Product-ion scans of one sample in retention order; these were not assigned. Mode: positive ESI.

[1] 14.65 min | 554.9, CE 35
m/z       int
-------------------
536.9     999
460.8     571
536.2     291
518.7     190
440.9     166
418.8     144
554.9     129
439.9     100
478.7     96
537.7     75
534.9     75
459.8     50
511.1     43

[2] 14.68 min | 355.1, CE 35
m/z       int
-------------------
267.0     999
336.8     131
284.9     130

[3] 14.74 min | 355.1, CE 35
m/z       int
-------------------
267.0     999
336.8     175
285.1     100

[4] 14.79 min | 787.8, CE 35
m/z       int
-------------------
673.9     999
769.8     626
651.8     503
769.1     310
691.9     239
693.8     210
650.9     161
672.9     160
770.7     122
691.2     98
741.0     71
751.8     70
693.1     62
741.7     61
787.9     54
724.4     48
767.8     46
702.6     44

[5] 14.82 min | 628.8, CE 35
m/z       int
-------------------
609.9     999
610.8     849
534.9     697
609.3     408
493.0     375
514.0     373
515.0     358
491.9     346
424.9     239
533.9     170
629.1     146
564.8     140
591.2     135
592.1     116
592.9     116
543.9     111
611.9     96
532.8     89
539.0     85
584.0     71
552.2     65
531.9     63
573.9     57
542.9     54
582.6     51
584.8     50
581.7     46
565.9     44
600.9     43
536.1     42

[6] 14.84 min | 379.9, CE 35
m/z       int
-------------------
361.9     999
285.9     749
361.0     710
362.9     256
282.8     174
265.9     137
281.0     133
285.2     122
243.9     119
358.9     104
243.1     85
283.8     75
380.2     64
159.0     47
334.9     47
316.9     42

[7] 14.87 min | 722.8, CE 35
m/z       int
-------------------
628.8     999
704.7     801
608.9     641
586.8     595
703.9     424
608.2     295
585.8     254
722.8     191
646.5     183
626.6     170
702.5     135
687.0     131
676.8     108
684.8     91
705.6     86
607.3     83
625.7     83
678.3     70
634.5     66
686.2     63
604.7     59
662.2     46
669.2     44
693.9     42

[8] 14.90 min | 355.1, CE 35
m/z       int
-------------------
267.1     999
336.8     160
284.9     125

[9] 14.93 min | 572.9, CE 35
m/z       int
-------------------
554.9     999
437.0     579
554.3     449
459.0     437
478.8     416
572.6     218
555.9     203
436.3     125
553.2     114
536.9     78
534.5     78
457.8     67
536.2     54
531.8     50
477.8     49
528.9     49
487.9     42

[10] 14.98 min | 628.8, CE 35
m/z       int
-------------------
609.8     999
610.9     946
534.9     604
513.7     414
514.8     383
493.0     371
424.9     296
533.8     277
492.0     197
628.7     152
552.5     149
611.8     112
591.8     101
581.8     95
607.8     92
584.1     88
532.7     75
591.1     75
564.9     75
592.8     74
543.9     68
582.9     65
567.1     63
531.7     57
565.8     55
605.1     50
584.9     44

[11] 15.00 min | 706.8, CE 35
m/z       int
-------------------
592.8     999
688.7     522
612.9     437
570.8     286
630.5     124
688.0     117
591.7     100
612.2     98
707.0     81
569.8     77
670.4     76
689.6     57
671.0     54
499.0     47
660.8     45
610.7     44

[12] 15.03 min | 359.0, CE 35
m/z       int
-------------------
341.0     999
340.3     95
341.9     69
338.9     63
265.0     60
359.1     43

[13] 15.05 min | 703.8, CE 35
m/z       int
-------------------
566.7     999
685.7     712
567.8     497
609.9     472
589.7     461
684.8     269
588.7     219
608.9     191
430.9     188
618.5     167
295.0     141
667.8     110
686.6     94
607.3     86
627.7     80
704.0     73
657.1     71
608.0     65
683.9     54
560.8     52
640.8     42

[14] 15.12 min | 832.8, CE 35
m/z       int
-------------------
696.9     999
718.8     351
738.7     311
696.2     306
814.7     277
561.0     112
717.8     101
814.0     83
424.8     62
832.8     55
815.6     54
430.9     42

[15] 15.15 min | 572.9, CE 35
m/z       int
-------------------
554.9     999
436.9     540
459.0     447
478.8     277
554.2     257
555.8     195
573.0     189
536.9     85
552.8     74
476.7     68
528.9     53

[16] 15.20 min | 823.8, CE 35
m/z       int
-------------------
709.8     999
709.0     724
805.9     613
687.9     440
727.6     437
804.5     271
686.9     252
805.3     199
729.7     171
787.8     146
823.7     137
726.7     134
697.0     87
738.5     87
560.9     74
760.2     62
728.8     61
690.9     55
620.0     55
763.8     46
746.6     45
705.4     45
696.0     44
771.2     41
808.5     41

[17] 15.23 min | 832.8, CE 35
m/z       int
-------------------
696.8     999
814.7     271
738.7     259
718.8     214
813.9     132
718.0     130
560.8     94
832.5     70
430.9     52
424.9     48
815.7     44
786.8     43

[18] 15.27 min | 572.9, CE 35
m/z       int
-------------------
554.9     999
436.9     553
458.9     420
478.8     241
554.2     209
555.9     160
572.8     120
536.8     93
488.0     82
476.7     82
496.3     59
478.1     43
528.8     41

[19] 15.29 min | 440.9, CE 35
m/z       int
-------------------
422.8     999
421.9     687
159.0     252
325.9     229
441.0     142
423.8     141
347.0     121
420.0     66
327.0     54
345.5     42
346.2     40

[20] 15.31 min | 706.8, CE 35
m/z       int
-------------------
593.0     999
688.8     589
612.9     497
570.7     316
688.1     220
592.1     193
569.7     189
612.2     161
689.7     114
668.8     80
644.0     78
670.9     74
706.8     59
660.8     59
610.9     57
621.1     55
669.9     55
498.9     52
630.8     48
678.7     46
425.0     45
629.9     42

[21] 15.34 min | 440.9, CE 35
m/z       int
-------------------
422.9     999
422.0     678
159.0     356
346.8     224
325.9     216
421.3     188
423.9     169
440.8     128
397.1     55
305.0     53
326.7     49
361.0     42
345.7     41
404.2     40

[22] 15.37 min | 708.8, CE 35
m/z       int
-------------------
690.7     999
572.7     795
595.0     480
614.8     378
594.1     251
672.9     164
613.8     145
662.7     95
628.9     85
688.6     85
672.0     73
582.8     70
623.8     63
612.5     63
577.1     56
676.7     49
436.8     48
680.7     44
691.7     44
632.8     44
573.5     43
678.0     42
611.3     41

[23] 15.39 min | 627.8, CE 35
m/z       int
-------------------
609.8     999
608.8     768
532.8     680
512.8     617
533.7     411
490.8     390
513.8     224
491.9     213
627.7     198
608.0     163
530.7     133
610.9     132
541.8     113
591.8     111
542.9     107
590.7     101
551.5     84
589.9     84
582.8     72
564.7     70
569.9     64
588.6     59
563.7     54
540.9     54
514.8     53
618.4     51
581.8     50
495.1     46

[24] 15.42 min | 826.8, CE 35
m/z       int
-------------------
690.8     999
808.6     639
712.8     573
732.9     287
689.8     221
712.1     195
807.8     183
732.1     154
826.6     149
730.2     136
809.6     108
560.7     97
707.9     93
780.6     86
750.6     76
708.8     76
689.1     59
790.9     55
764.0     49
545.0     49
790.1     49
806.5     42

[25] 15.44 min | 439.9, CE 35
m/z       int
-------------------
421.9     999
421.1     547
326.0     210
420.3     189
439.8     178
344.9     157
422.9     140
345.9     94
396.0     77
303.0     66
325.1     58
346.9     56
404.0     50
395.0     49

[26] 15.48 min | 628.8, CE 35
m/z       int
-------------------
610.8     999
609.8     997
534.9     525
514.9     316
491.9     297
513.8     289
534.0     241
492.9     241
424.8     216
592.4     123
608.5     115
581.8     101
611.8     88
584.0     86
533.1     85
593.1     83
553.0     82
582.9     79
565.0     78
628.9     77
600.0     65
543.0     64
543.9     56
530.9     50
600.8     48
537.9     46
598.0     45
584.9     44
542.3     43
552.0     42
607.5     40

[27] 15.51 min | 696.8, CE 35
m/z       int
-------------------
561.0     999
678.9     176
582.8     166
603.0     161
560.3     138
678.3     132
602.4     80
696.7     51
660.8     49
679.7     45

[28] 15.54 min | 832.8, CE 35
m/z       int
-------------------
696.7     999
718.8     314
814.7     309
738.8     241
814.0     137
561.0     97
717.8     92
424.6     55
738.1     48
796.6     45
431.1     44

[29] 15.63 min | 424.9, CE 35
m/z       int
-------------------
158.9     999
406.8     587
331.0     345
405.8     160
407.6     81
404.6     69
330.3     68
424.8     63
383.7     56
289.1     51

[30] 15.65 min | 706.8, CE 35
m/z       int
-------------------
593.0     999
688.7     603
612.8     428
571.0     266
592.1     227
670.6     154
688.0     129
570.0     105
706.7     90
687.3     88
610.7     81
689.6     81
662.9     74
630.3     61
677.4     49
660.7     48
630.9     44

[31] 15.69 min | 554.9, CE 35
m/z       int
-------------------
536.9     999
460.9     503
536.0     310
419.1     170
441.0     129
535.0     123
460.2     117
518.7     105
478.8     96
537.8     81
440.2     79
418.3     77
538.4     73
510.1     71
555.2     70
510.9     61
508.9     61
513.8     43
482.7     42
470.3     41

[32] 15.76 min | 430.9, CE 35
m/z       int
-------------------
336.8     999
159.0     874
412.8     413
294.9     251
342.0     220
343.0     174
411.8     95
341.1     91
317.0     79
413.9     66
430.9     63

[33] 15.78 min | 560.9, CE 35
m/z       int
-------------------
542.8     999
466.9     576
542.0     317
446.9     234
560.8     215
425.1     214
543.8     196
484.6     127
466.3     117
424.3     94
446.0     93
531.1     86
159.0     80
540.8     77
524.9     68
442.2     42
517.0     41

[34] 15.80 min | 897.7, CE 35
m/z       int
-------------------
783.7     999
879.8     765
761.7     693
782.7     591
760.7     397
878.8     383
803.6     363
860.6     191
852.0     147
861.5     130
801.7     120
850.8     101
876.9     84
853.1     79
877.6     75
897.5     74
625.1     72
765.1     70
802.8     68
853.9     67
870.4     63
695.8     60
860.0     58
626.0     55
864.6     55
833.3     51
703.0     51
880.6     48
815.1     46
739.8     46
820.9     43
771.8     43
614.7     42
828.0     42

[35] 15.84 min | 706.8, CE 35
m/z       int
-------------------
592.7     999
688.8     621
613.0     308
612.4     183
570.9     137
687.8     133
570.0     100
610.9     88
670.9     76
576.0     57
689.6     57
610.1     52
654.4     50
659.7     43

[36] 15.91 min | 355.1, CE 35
m/z       int
-------------------
267.0     999
336.9     161
284.9     112

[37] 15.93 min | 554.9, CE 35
m/z       int
-------------------
536.9     999
460.7     614
536.1     341
441.0     214
518.7     159
419.0     154
537.7     149
535.0     126
439.8     98
478.6     76
555.0     72
526.9     55
418.3     52
510.0     51
510.8     48
429.0     42
424.9     41

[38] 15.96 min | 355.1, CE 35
m/z       int
-------------------
267.0     999
336.8     190
284.9     151
339.0     60

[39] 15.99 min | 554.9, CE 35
m/z       int
-------------------
536.9     999
460.8     604
536.0     293
554.6     178
441.1     132
440.4     128
538.0     126
478.5     120
419.0     112
534.8     90
418.0     51
510.3     50
516.9     48
474.9     47
518.8     43
477.6     42

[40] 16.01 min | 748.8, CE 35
m/z       int
-------------------
730.7     999
654.8     682
612.9     675
633.8     602
634.9     523
729.8     504
612.1     278
654.1     271
651.5     200
652.6     179
711.8     177
748.6     129
702.9     99
704.7     95
672.9     84
717.0     84
671.6     79
719.0     79
676.6     79
499.9     77
731.6     73
660.4     72
728.6     69
712.6     66
497.9     65
476.9     63
701.8     60
710.3     58
726.2     53
616.6     50
713.3     49
545.2     47
703.8     42
695.6     41
707.3     41

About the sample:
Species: Homo sapiens
Acquired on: Thermo LTQ XL
Study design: In-gel proteomic characterization of pooled exercise-induced sweat to deepen coverage of the sweat protein content. Pooled sweat was separated on two SDS-PAGE gels with different loading (peptide-based vs protein-based), and gel slices were analysed.
Run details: method: gel loaded with 175ug_Peptide; material: sweat; treatment: exercise on treadmill; fraction: gel slice 11
Project: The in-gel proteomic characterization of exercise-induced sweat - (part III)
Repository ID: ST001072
